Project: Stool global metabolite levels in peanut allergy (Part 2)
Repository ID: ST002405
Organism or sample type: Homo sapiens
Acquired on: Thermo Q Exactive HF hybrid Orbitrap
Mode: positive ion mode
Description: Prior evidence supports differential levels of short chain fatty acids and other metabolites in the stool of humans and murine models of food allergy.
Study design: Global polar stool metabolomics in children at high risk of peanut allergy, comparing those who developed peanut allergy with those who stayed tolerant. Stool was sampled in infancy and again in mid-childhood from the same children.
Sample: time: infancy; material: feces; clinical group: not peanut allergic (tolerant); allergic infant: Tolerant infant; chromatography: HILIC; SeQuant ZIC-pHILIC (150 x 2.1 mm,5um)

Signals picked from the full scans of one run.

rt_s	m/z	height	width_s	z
182	360.2753	2.7e5	16	-
182	256.1694	1.8e5	15	-
182	364.2496	1.7e5	16	-
182	374.2556	1.7e5	17	-
182	307.2281	1.5e5	13	-
182	295.1901	1.5e5	15	-
182	340.2837	1.5e5	23	-
182	338.2705	1.3e5	15	-
182	333.2822	1.2e5	15	-
182	190.0503	1.2e5	12	-
182	456.3198	1.1e5	13	-
182	404.2986	1.1e5	24	-
182	210.1352	1.1e5	11	-
182	302.2325	1.1e5	15	-
182	544.3830	1.0e5	18	-
182	248.1854	1.0e5	13	-
182	378.2876	1.0e5	13	-
182	149.1330	9.9e4	35	-
182	191.1071	9.9e4	23	-
183	319.1910	4.5e5	11	1
183	241.1437	3.7e5	15	-
183	262.1654	3.6e5	15	-
183	259.1543	3.3e5	15	-
183	243.1830	3.3e5	17	2
183	316.2941	2.7e5	8	-
183	232.1701	2.5e5	13	-
183	116.0534	2.5e5	13	-
183	377.2337	1.8e5	20	-
183	337.2017	1.6e5	15	-
183	269.2121	1.4e5	11	-
183	95.0862	1.3e5	24	-
183	225.1488	1.2e5	31	-
183	248.1867	1.1e5	13	-
183	372.3206	9.7e4	8	-
185	377.2704	1.3e5	21	-
185	456.3146	1.2e5	16	-
185	231.1594	1.1e5	13	-
185	332.2188	1.0e5	18	-
185	247.1540	9.9e4	19	-
187	314.2407	2.0e5	18	-
